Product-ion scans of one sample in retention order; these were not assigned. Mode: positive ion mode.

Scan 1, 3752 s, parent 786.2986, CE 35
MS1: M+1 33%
> 30 %: 657.3380
10–30 %: 329.3079
≤ 10 %: 768.4147,639.3547,588.4595,582.3870,513.3616,459.2410,379.1357

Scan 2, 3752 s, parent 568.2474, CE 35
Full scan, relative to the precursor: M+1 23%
> 30 %: 550.2671,421.2625
10–30 %: 551.2875,475.2966,406.2425,403.2664,318.2084,277.1632,181.0523
≤ 10 %: 275.1937

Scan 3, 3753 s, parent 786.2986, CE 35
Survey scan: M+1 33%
> 30 %: 657.4040
10–30 %: 658.4017,329.1956
≤ 10 %: 768.4391,639.3757,588.3397,582.3453,513.3410,459.2702,379.1478

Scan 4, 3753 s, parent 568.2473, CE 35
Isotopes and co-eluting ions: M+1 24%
> 30 %: 550.2552
10–30 %: 475.3404,421.2797,406.2867,403.2204,318.2471,277.2311
≤ 10 %: 275.2051,274.0847,181.0765

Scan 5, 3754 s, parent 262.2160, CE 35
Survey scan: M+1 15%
> 30 %: 234.2738,206.1923,83.9920
10–30 %: 244.2092,233.1097,149.9572,135.9910,124.0739,95.9730
≤ 10 %: 164.1491

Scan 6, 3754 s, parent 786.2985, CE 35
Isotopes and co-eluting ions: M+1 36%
> 30 %: 657.3976
10–30 %: 656.7000,329.2494
≤ 10 %: 768.3817,639.3267,588.4061,582.5315,581.8397,513.3458,459.2259

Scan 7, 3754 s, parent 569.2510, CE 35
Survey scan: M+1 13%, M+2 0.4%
> 30 %: 550.3024
10–30 %: 551.2906,475.3412,421.2590,406.2628,403.2566
≤ 10 %: 318.2862,277.1772,275.1670,181.0538

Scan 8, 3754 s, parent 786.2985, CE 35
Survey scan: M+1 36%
> 30 %: 657.3674
10–30 %: 658.3945,459.3243,329.2266
≤ 10 %: 768.4144,639.4583,588.2979,582.3686,513.3600,330.3416

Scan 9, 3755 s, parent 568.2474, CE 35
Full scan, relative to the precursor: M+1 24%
> 30 %: 550.2697
10–30 %: 475.4485,421.2852,406.3372,403.2662,318.2093
≤ 10 %: 277.2576,275.1904,273.9958,181.1124

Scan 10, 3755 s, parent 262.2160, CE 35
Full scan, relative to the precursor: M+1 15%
> 30 %: 206.1636,83.8949
10–30 %: 244.2004,233.1940,150.0285,136.0856,123.9866,95.9995
≤ 10 %: 218.1833,95.1293

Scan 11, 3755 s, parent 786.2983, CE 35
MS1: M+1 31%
> 30 %: 657.3381
10–30 %: 329.3040
≤ 10 %: 768.3966,655.5937,639.3093,588.3328,582.4238,513.3370,459.3558,379.2849

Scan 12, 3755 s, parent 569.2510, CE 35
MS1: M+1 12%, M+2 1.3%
> 30 %: 550.3289
10–30 %: 551.3293,475.3240,421.2546,406.2523,403.2514,318.2772,277.2612,180.9667
≤ 10 %: 274.1573

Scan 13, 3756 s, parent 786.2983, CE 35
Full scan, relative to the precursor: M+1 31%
> 30 %: 657.3834
10–30 %: 658.3892,459.2838,329.2251
≤ 10 %: 768.4302,639.4053,588.3365,582.3465,513.3284,330.2628

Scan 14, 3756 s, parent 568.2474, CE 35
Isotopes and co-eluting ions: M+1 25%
> 30 %: 550.2830
10–30 %: 475.2601,421.2199,406.3635,403.2396,277.1578
≤ 10 %: 318.2451,275.2610,274.0453,181.0778

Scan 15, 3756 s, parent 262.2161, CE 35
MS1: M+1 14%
> 30 %: 234.2777,206.1973,83.9140
10–30 %: 244.2153,233.0857,150.1357,136.0579,124.1170,96.0656
≤ 10 %: 220.2583

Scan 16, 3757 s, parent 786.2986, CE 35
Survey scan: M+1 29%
> 30 %: 657.3593
10–30 %: 329.2539
≤ 10 %: 768.3392,711.3852,639.3625,588.4163,582.3365,513.4321,459.2740

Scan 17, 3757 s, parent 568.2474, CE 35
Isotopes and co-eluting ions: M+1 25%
> 30 %: 550.3118
10–30 %: 551.3145,475.3096,421.2593,406.2289,403.2531,318.1693,277.2926
≤ 10 %: 275.1404,180.9901

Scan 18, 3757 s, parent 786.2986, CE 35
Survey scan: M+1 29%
> 30 %: 657.3731
10–30 %: 658.4153,588.3021,459.2717,329.2554
≤ 10 %: 768.3786,639.4086,582.3400,513.3561,330.2753

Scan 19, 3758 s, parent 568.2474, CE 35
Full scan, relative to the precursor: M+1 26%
> 30 %: 550.3078
10–30 %: 475.3027,421.3834,406.3456,403.3025,318.2362
≤ 10 %: 277.2646,275.1227,235.0507,181.0423

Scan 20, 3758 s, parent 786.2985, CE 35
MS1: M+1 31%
> 30 %: 657.3444
10–30 %: 329.3214
≤ 10 %: 768.3120,711.3629,639.3929,588.4219,582.3998,513.3846,459.2289

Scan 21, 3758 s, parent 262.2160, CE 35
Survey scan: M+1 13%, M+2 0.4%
> 30 %: 234.2379,206.2130,83.9274
10–30 %: 244.1652,233.1464,220.1622,150.0931,136.0951,95.9719
≤ 10 %: 124.0703

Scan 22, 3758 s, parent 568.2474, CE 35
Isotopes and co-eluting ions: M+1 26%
> 30 %: 550.3242,421.2537
10–30 %: 551.3769,475.3279,406.2809,403.2772,277.1950,181.0570
≤ 10 %: 318.2692,275.1614

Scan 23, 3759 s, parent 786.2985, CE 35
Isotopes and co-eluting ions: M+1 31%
> 30 %: 657.3952
10–30 %: 658.4677,459.3177,329.2177
≤ 10 %: 768.4034,639.3880,588.2977,582.3560,513.3194,330.2327

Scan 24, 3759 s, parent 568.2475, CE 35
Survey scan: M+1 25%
> 30 %: 550.2881
10–30 %: 475.3058,421.2982,406.3942,403.2781,275.1932
≤ 10 %: 318.2548,277.2979,274.2254,181.0177

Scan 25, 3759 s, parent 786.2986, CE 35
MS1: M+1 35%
> 30 %: 657.3520
10–30 %: 329.2508
≤ 10 %: 768.5115,639.4017,588.3808,582.3446,513.3821,459.2958

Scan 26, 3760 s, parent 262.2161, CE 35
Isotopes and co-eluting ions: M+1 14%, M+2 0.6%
> 30 %: 234.2421,206.1403,84.0103
10–30 %: 244.1978,233.2112,150.0168,136.0853,124.0558,95.9987
≤ 10 %: 122.0832

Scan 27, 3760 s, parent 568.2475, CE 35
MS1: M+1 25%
> 30 %: 551.4025,550.3214,421.2493
10–30 %: 475.3184,406.2762,403.2678,318.1843,277.1804,275.1762,180.9743

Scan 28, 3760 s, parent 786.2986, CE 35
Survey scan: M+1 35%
> 30 %: 657.4151
10–30 %: 329.2539
≤ 10 %: 768.4102,711.3771,658.3911,639.3898,588.3145,582.3342,513.3331,459.2737

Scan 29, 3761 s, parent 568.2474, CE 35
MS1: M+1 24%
> 30 %: 550.4930,421.3150,403.2325
10–30 %: 549.8679,475.3602,406.3035,318.1899,277.1858,275.1512,180.9669

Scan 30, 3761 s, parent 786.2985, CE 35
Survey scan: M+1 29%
> 30 %: 657.4126
10–30 %: 656.6893,329.3069
≤ 10 %: 768.4783,639.4101,588.3395,582.2552,513.4814,459.2946,379.1332

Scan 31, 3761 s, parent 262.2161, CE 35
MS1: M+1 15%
> 30 %: 234.2944,206.2169,83.9830
10–30 %: 244.1920,233.1680,150.0890,136.0593,122.0632,96.0389
≤ 10 %: 124.0975

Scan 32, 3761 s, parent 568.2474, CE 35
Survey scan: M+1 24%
> 30 %: 550.3243,421.2626
10–30 %: 551.3152,475.3284,406.2437,403.2252,318.2190
≤ 10 %: 277.1474,275.2261,181.0276

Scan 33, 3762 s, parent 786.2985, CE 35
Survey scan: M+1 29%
> 30 %: 657.3805
10–30 %: 658.4826,329.2887
≤ 10 %: 768.4398,639.4058,588.3312,582.3026,513.3654,459.3209,330.2738

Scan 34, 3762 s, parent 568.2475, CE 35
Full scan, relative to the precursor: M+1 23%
> 30 %: 550.2672,421.2808
10–30 %: 475.4117,406.2540,403.2780,318.1934,275.2143
≤ 10 %: 277.2716,274.1586,181.0689

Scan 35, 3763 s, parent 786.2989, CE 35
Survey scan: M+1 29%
> 30 %: 657.3174
10–30 %: 329.2061
≤ 10 %: 768.4474,711.4641,639.4383,588.4990,582.4736,513.3730,459.1638,379.0862

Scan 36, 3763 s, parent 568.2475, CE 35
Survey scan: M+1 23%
> 30 %: 550.2908,421.2565
10–30 %: 551.2863,475.3572,406.2837,403.2821,277.2659,180.9740
≤ 10 %: 318.2145,275.1479

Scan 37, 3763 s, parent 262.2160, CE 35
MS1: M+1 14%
> 30 %: 234.2374,206.2215,83.8976
10–30 %: 244.2058,233.1888,149.9631,136.0074,96.0139
≤ 10 %: 164.1226,124.0492

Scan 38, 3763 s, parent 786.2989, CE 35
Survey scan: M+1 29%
> 30 %: 657.3936
10–30 %: 658.4161,459.2899,329.2354
≤ 10 %: 768.4204,639.3963,588.3201,582.3248,513.3442,379.1772

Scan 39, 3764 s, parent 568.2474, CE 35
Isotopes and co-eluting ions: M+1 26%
> 30 %: 550.2567,421.1985
10–30 %: 475.3607,406.3973,403.2336,318.2169,277.2595
≤ 10 %: 275.1767,274.0761,181.1061

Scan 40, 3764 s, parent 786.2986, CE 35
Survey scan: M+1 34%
> 30 %: 657.4094
10–30 %: 656.6693,329.2019
≤ 10 %: 768.4649,639.4254,588.4603,582.3358,513.3601,459.2805,379.1930

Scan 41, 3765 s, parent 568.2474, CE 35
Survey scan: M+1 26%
> 30 %: 550.3065
10–30 %: 551.3840,475.3330,421.2612,406.3123,403.2731,318.2701,275.1378
≤ 10 %: 277.1993,180.9669

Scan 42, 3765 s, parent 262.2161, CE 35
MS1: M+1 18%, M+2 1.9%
> 30 %: 234.2266,206.1546,83.9513
10–30 %: 244.2011,233.0905,150.1632,136.0715,123.9835,96.0499
≤ 10 %: 218.1887

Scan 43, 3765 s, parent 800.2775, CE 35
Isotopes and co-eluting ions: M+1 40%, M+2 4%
> 30 %: 671.3350,653.3542
10–30 %: 782.3981,670.6292,596.4167,578.2916
≤ 10 %: 725.4828,595.6874,568.2782,293.2073

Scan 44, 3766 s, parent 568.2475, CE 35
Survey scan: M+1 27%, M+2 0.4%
> 30 %: 550.3688,421.2817,403.2534
10–30 %: 549.7451,475.2886,406.3846,318.2170,277.2629
≤ 10 %: 275.2457,180.9645

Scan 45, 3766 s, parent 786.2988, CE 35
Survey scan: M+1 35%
> 30 %: 657.3356
10–30 %: 329.2658
≤ 10 %: 768.5607,639.3010,588.4003,582.4124,564.3253,513.3085,459.3228,379.2269

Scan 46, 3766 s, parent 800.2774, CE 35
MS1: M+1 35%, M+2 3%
> 30 %: 671.2684,653.3113
10–30 %: 782.4950,596.2690,578.2752
≤ 10 %: 725.3083,707.2612,568.3853,473.3555,293.2623

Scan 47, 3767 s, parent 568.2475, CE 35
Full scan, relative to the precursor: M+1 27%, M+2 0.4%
> 30 %: 550.3048
10–30 %: 551.3093,475.3466,421.2961,406.3046,403.2938,318.2624
≤ 10 %: 277.1652,275.1532,181.0770

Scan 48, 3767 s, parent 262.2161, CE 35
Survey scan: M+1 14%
> 30 %: 234.2387,206.1913,83.9102
10–30 %: 244.2825,233.1411,150.0798,136.1013,124.0811,96.0626
≤ 10 %: 220.1971

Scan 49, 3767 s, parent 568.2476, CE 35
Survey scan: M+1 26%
> 30 %: 550.2565,421.2330
10–30 %: 475.2697,406.3156,403.2641,318.2841,275.1914
≤ 10 %: 277.2221,274.1069,180.9636

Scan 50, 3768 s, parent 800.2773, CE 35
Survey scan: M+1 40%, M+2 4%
> 30 %: 671.2277,653.3089
10–30 %: 782.3163,596.3638,578.2346
≤ 10 %: 725.2810,595.6791,568.3878,550.1917,293.2381

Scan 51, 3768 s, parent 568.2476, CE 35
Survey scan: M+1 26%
> 30 %: 551.3616,550.3417,421.2519
10–30 %: 475.3184,406.1908,403.2805,277.1949,275.1796
≤ 10 %: 318.2074,181.0101

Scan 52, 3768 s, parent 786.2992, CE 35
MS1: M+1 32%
> 30 %: 657.3920
10–30 %: 656.6763,639.4127,329.2205
≤ 10 %: 768.5031,588.3305,582.3945,513.4258,490.3500,459.2121

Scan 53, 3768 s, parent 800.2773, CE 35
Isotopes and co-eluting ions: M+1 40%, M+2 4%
> 30 %: 671.3223,653.3540
10–30 %: 782.3799,672.3279,654.3764,596.2606,578.2672
≤ 10 %: 725.2742,579.3036,293.2125

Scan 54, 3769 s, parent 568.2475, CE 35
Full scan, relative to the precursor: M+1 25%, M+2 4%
> 30 %: 550.2561
10–30 %: 475.2962,421.2141,406.3727,403.2520,318.2527
≤ 10 %: 277.1991,275.2723,274.1339,181.1095

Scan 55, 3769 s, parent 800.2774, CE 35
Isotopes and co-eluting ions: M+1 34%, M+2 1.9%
> 30 %: 671.2772,653.3819
10–30 %: 782.4131,725.3387,596.2087,578.2907
≤ 10 %: 652.4222,568.3371,550.4156,293.1991

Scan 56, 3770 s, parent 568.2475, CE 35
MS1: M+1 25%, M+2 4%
> 30 %: 550.3013
10–30 %: 551.3139,475.3354,421.2952,406.2429,403.2656,318.3012,275.1840,181.0268
≤ 10 %: 277.1708

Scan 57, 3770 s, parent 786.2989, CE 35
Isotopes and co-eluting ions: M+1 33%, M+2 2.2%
> 30 %: 657.3297
10–30 %: 639.3176,329.2114
≤ 10 %: 768.3887,588.3967,582.3640,513.3673,508.2593,459.2666,379.2819

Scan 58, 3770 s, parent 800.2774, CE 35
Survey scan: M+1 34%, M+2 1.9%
> 30 %: 671.3096,653.3795
10–30 %: 782.4033,725.3469,672.3120,654.3397,596.2961,578.2866
≤ 10 %: 579.3179,293.2911

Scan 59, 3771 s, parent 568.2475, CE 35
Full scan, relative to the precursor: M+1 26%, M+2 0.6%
> 30 %: 550.2283
10–30 %: 475.3961,421.2106,406.3671,403.2679,318.2538,277.1147
≤ 10 %: 275.2520,274.1526,181.0644

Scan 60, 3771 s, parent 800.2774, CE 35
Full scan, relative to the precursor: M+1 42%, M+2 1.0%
> 30 %: 671.3462,653.3873
10–30 %: 782.4100,725.2633,670.5372,596.3591,578.2178
≤ 10 %: 652.4998,550.2798,293.2369

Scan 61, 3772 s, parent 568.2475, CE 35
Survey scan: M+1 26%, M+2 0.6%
> 30 %: 551.3281,550.3076
10–30 %: 475.3448,421.2568,406.2621,403.2346,275.1715,181.0395
≤ 10 %: 318.2134,277.2251

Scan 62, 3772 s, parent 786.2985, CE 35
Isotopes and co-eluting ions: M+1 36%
> 30 %: 657.3265
10–30 %: 639.4405,329.2326
≤ 10 %: 768.4410,588.2567,582.4407,564.3262,513.3675,459.2955,379.1522

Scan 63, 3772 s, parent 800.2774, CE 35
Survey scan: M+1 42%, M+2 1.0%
> 30 %: 671.3138,653.3406
10–30 %: 782.3942,725.3456,672.3551,654.3515,596.2047,578.2715
≤ 10 %: 783.5037,579.2291

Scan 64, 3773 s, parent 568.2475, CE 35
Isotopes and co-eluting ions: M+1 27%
> 30 %: 550.2330
10–30 %: 475.4361,421.3111,406.3119,403.1844,318.2250
≤ 10 %: 277.1987,275.1882,274.1253,181.0373

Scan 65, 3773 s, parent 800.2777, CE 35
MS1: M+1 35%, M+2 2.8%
> 30 %: 671.2809,653.3204
10–30 %: 782.4399,725.3790,596.2485,578.3052
≤ 10 %: 568.3694,550.3609,491.4066,293.1897

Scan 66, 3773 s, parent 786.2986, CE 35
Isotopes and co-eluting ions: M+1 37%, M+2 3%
> 30 %: 657.3380
10–30 %: 639.4410
≤ 10 %: 768.4615,711.3992,588.4059,582.3889,564.2913,513.4248,459.3734,329.3670

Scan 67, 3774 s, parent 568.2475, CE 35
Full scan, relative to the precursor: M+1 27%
> 30 %: 550.3062
10–30 %: 551.3484,475.3202,421.2251,406.2407,403.2684,318.1846,277.2376,275.1865
≤ 10 %: 181.1181

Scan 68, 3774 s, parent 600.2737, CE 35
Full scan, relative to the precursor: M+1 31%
> 30 %: 471.2532
10–30 %: 582.3584,568.2913,550.4070,453.2029,439.3701,368.2049,325.1430
≤ 10 %: 567.2521,525.3893

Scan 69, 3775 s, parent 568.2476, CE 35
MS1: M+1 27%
> 30 %: 550.2325,421.2483
10–30 %: 475.3323,406.2275,403.2317,318.1816,277.1866,275.2332
≤ 10 %: 274.1545,181.0434

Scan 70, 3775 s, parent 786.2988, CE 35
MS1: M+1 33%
> 30 %: 657.3651
10–30 %: 639.3182
≤ 10 %: 768.3328,711.2902,588.2123,582.2984,564.4419,513.4758,459.3440,329.2216

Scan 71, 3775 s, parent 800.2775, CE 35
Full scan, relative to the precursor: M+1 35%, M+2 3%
> 30 %: 671.2672,653.3355
10–30 %: 782.4232,725.3297,596.4035,578.2150
≤ 10 %: 595.6631,568.2712,550.3374,293.2722

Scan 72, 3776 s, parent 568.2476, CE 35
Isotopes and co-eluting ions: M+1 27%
> 30 %: 550.2953
10–30 %: 551.2948,475.3083,421.3177,406.2688,403.2776
≤ 10 %: 318.2372,277.1989,275.1900,180.9704

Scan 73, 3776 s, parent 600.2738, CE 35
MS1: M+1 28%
> 30 %: 471.2392
10–30 %: 568.3929,550.3034,439.3453
≤ 10 %: 582.3770,567.3554,525.3713,453.3605,368.1974,325.1984

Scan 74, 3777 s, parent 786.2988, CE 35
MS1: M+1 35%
> 30 %: 657.3369
10–30 %: 639.3570
≤ 10 %: 768.4320,711.4587,588.5096,582.3528,564.3546,513.3626,459.3453,329.1789

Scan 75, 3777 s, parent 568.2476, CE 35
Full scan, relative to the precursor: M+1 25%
> 30 %: 550.3520,421.2908
10–30 %: 549.6470,475.3860,406.3588,403.2665,318.2978,277.2853,275.1776
≤ 10 %: 181.0441

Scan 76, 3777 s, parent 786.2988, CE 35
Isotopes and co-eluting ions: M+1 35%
> 30 %: 657.3486
10–30 %: 658.3835,639.3862
≤ 10 %: 711.3491,640.3538,588.3152,582.3002,513.3407,459.2966,329.2875

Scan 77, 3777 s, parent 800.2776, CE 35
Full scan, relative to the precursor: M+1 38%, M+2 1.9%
> 30 %: 671.2715,653.3046
10–30 %: 782.4834,725.3923,596.2829,578.2419
≤ 10 %: 724.5844,707.3928,491.4185,293.1714

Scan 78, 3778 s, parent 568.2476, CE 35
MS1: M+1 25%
> 30 %: 550.3118
10–30 %: 551.3365,475.3376,421.2767,406.3398,403.2802,318.2371,275.1563
≤ 10 %: 277.2056,181.0089

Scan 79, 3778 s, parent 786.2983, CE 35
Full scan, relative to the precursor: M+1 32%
> 30 %: 657.4152
10–30 %: 656.7114,639.3098
≤ 10 %: 768.4307,711.4286,588.2034,582.4413,513.4628,459.4740,329.2755

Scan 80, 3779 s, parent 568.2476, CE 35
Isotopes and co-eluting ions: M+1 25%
> 30 %: 550.3345,403.2482
10–30 %: 549.6117,475.3127,421.3239,406.3109,318.2543,277.1455,275.1717
≤ 10 %: 180.9682

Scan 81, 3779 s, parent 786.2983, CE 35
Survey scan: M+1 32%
> 30 %: 657.3854
10–30 %: 658.4510,639.4084,329.2361
≤ 10 %: 711.3572,640.4188,588.3375,582.2992,513.3571,459.2844

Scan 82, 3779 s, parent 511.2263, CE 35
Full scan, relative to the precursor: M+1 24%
> 30 %: 493.2891
10–30 %: 406.2637,277.1313,217.0834
≤ 10 %: 465.3099,447.2349,388.2892,364.2894,294.2405,241.1769

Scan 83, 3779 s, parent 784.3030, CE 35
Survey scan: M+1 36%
> 30 %: 655.4460
10–30 %: 637.3663
≤ 10 %: 709.2787,586.3629,580.4542,562.3549,511.4332,457.3602,329.2769,327.2741

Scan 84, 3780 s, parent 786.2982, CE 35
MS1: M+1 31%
> 30 %: 657.3768
10–30 %: 639.3221
≤ 10 %: 768.4299,711.4501,588.4432,582.4410,564.3469,513.4309,459.3004,329.2671

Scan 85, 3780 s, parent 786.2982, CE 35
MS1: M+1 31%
> 30 %: 657.4344
10–30 %: 658.3841,639.4135,329.2797
≤ 10 %: 711.3397,640.4031,588.2713,582.3532,513.3796,459.3385

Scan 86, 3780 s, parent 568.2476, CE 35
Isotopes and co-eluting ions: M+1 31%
> 30 %: 550.2620
10–30 %: 475.3238,421.1753,406.2084,403.2496,277.2799,275.2239
≤ 10 %: 318.2308,274.1914,181.0480

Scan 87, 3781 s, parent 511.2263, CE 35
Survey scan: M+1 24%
> 30 %: 493.2773
10–30 %: 406.3475,277.1859,241.1421,217.1043
≤ 10 %: 465.2947,447.3969,388.1794,364.3095,294.1718

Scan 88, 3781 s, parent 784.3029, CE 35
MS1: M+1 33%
> 30 %: 655.3686
10–30 %: 637.3246
≤ 10 %: 766.4599,709.3098,586.3001,580.4708,511.3597,457.3120,329.3198,327.2179

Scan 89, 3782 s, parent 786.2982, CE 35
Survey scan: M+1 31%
> 30 %: 657.3257
10–30 %: 639.4368
≤ 10 %: 768.5431,711.4470,588.4437,582.3652,564.3763,513.4858,459.3079,329.2962

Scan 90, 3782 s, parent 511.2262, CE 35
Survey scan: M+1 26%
> 30 %: 493.2894
10–30 %: 406.2576,277.1510,217.1905
≤ 10 %: 465.2785,447.2786,364.3458,294.2622,241.1930,171.1118

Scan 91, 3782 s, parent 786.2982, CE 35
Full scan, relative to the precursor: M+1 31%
> 30 %: 657.3965
10–30 %: 658.4212,639.4263,329.2335
≤ 10 %: 711.3611,640.4333,588.3393,582.3021,564.3588,459.2794

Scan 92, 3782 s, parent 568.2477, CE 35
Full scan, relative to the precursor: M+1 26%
> 30 %: 550.3484,421.2792
10–30 %: 549.7003,475.3825,406.2177,403.2124,318.2480,277.2650
≤ 10 %: 439.2369,274.0959

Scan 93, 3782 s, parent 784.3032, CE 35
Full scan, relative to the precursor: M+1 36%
> 30 %: 655.4052
10–30 %: 637.4406
≤ 10 %: 709.2114,654.3998,580.4221,562.3513,511.3625,457.4474,329.2335,327.3092

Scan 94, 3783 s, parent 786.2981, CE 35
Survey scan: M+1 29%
> 30 %: 657.3865
10–30 %: 639.3912
≤ 10 %: 768.5191,711.5042,588.4044,582.3414,564.3596,513.3884,459.2349,329.2560

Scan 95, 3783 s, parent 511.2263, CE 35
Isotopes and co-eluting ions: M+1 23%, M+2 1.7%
> 30 %: 493.2625
10–30 %: 406.2570,277.2479,241.1729,217.0596
≤ 10 %: 465.2745,447.3794,388.2972,364.1561,294.2565

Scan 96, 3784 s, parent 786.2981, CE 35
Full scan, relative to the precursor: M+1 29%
> 30 %: 657.4001
10–30 %: 658.3723,639.3533,329.2314
≤ 10 %: 711.3571,640.3852,588.3992,582.3646,564.3654,459.2798

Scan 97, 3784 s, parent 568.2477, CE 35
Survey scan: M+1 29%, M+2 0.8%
> 30 %: 550.3450,421.3105
10–30 %: 549.5801,475.3649,439.3719,406.3754,403.2781,318.1508,277.2250,181.0307

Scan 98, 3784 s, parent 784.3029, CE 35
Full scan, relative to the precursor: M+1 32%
> 30 %: 655.4081
10–30 %: 637.3558
≤ 10 %: 766.4947,709.3911,654.7936,580.3913,511.2650,457.2491,329.2586,327.2307

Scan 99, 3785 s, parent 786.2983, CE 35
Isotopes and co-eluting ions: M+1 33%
> 30 %: 657.3555
10–30 %: 639.4043
≤ 10 %: 711.4593,588.3946,582.3172,564.2501,513.4074,459.3162,329.2343

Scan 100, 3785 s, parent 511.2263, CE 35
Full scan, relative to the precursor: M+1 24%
> 30 %: 493.2535
10–30 %: 406.2504,277.2684,217.0163
≤ 10 %: 465.3467,447.3229,364.3153,294.1589,275.1251,241.2355

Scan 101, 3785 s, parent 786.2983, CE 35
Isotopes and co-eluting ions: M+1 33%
> 30 %: 657.3947
10–30 %: 658.3514,639.3940
≤ 10 %: 711.3670,640.3882,588.3437,582.3306,513.3585,459.3121,329.2472

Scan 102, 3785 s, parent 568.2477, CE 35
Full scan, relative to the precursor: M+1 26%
> 30 %: 550.2748
10–30 %: 475.2941,421.3103,406.3525,403.2974
≤ 10 %: 439.2771,422.2354,318.2697,277.2440,275.2202

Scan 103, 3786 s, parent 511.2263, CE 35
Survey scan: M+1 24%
> 30 %: 494.3174,493.2979
10–30 %: 406.3232,277.2409,241.1607,217.0791
≤ 10 %: 465.2955,407.3662,364.2280,294.1961

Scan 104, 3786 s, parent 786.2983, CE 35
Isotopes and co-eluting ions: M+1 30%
> 30 %: 657.3796
10–30 %: 656.7535,639.3651
≤ 10 %: 711.4765,588.3812,582.3998,564.3933,513.4433,459.2527,329.1906

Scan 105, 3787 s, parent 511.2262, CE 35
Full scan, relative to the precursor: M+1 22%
> 30 %: 493.3038
10–30 %: 406.2536,277.1732,241.1392,217.0735
≤ 10 %: 492.6987,465.3249,447.3580,364.3704,294.2457

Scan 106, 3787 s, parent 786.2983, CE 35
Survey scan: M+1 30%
> 30 %: 657.4127
10–30 %: 658.4505,639.4016
≤ 10 %: 711.3640,640.3412,588.3041,582.3048,564.3735,459.2550,329.2604

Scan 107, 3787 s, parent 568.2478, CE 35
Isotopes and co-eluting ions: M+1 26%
> 30 %: 550.3287,421.3364
10–30 %: 549.7101,475.3541,439.4009,406.3984,403.3328,318.2461
≤ 10 %: 277.2735,275.1961

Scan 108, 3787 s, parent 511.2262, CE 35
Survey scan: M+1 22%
> 30 %: 494.3248,493.2870
10–30 %: 407.3634,406.3215,277.1755,241.1557,217.0532
≤ 10 %: 465.3175,364.3079,294.1366

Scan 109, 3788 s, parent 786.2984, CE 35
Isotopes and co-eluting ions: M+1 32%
> 30 %: 657.3264
10–30 %: 639.4083
≤ 10 %: 768.5561,711.2722,588.2802,582.4383,564.3548,513.3787,459.3183,329.2523

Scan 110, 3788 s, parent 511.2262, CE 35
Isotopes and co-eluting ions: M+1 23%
> 30 %: 493.2648
10–30 %: 406.2441,364.2358,277.1468,241.1565,217.0603
≤ 10 %: 465.3828,447.3224,388.2885,294.2094

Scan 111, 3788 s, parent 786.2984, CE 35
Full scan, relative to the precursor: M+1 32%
> 30 %: 657.4153
10–30 %: 639.4339
≤ 10 %: 711.3547,658.3934,588.3007,582.3597,564.3426,513.3542,459.2828,329.2415

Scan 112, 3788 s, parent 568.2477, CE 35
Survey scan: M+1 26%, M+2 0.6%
> 30 %: 550.2585
10–30 %: 475.3029,439.3145,421.3218,406.2755,403.2898
≤ 10 %: 493.3439,318.2221,277.2969,275.2657

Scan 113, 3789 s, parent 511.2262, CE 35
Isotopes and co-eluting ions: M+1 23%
> 30 %: 494.3538,493.2685
10–30 %: 406.2999,277.2096,217.1480
≤ 10 %: 465.2565,407.3594,364.1723,294.2366,241.2253

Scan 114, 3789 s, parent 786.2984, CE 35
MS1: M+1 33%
> 30 %: 657.3464
10–30 %: 639.3261
≤ 10 %: 768.4500,711.3915,588.4946,582.3837,564.3671,513.3950,459.3076,329.2426

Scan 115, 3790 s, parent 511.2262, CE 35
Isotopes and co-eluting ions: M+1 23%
> 30 %: 493.2574
10–30 %: 465.3712,406.2237,277.2031,241.1999,217.0381
≤ 10 %: 447.3487,364.2627,320.2235,294.1689

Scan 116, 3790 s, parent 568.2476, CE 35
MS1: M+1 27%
> 30 %: 550.2273
10–30 %: 475.3104,439.3611,421.2650,406.2759,403.2396
≤ 10 %: 318.2468,295.1532,277.1088,275.0954

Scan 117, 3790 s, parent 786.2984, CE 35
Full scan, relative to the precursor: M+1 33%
> 30 %: 657.3745
10–30 %: 658.4116,639.3698
≤ 10 %: 711.2915,588.3183,582.3445,564.3386,513.2954,459.2936,329.2222

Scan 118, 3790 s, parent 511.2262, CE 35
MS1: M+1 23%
> 30 %: 494.3074,493.2864
10–30 %: 407.3019,406.2826,277.2234,217.0663
≤ 10 %: 465.2514,294.1356,278.2048,241.2253

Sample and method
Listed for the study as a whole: Petroselinum crispum, blank sample
Instrument: LTQ-FT (Thermo Fisher Scientific)
This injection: organism: Petroselinum crispum; cultivar: Paramount; treatment: cultivation shelf grown, 34S labeled; tissue: root
Project: LC-MS analysis of parsley
Accession: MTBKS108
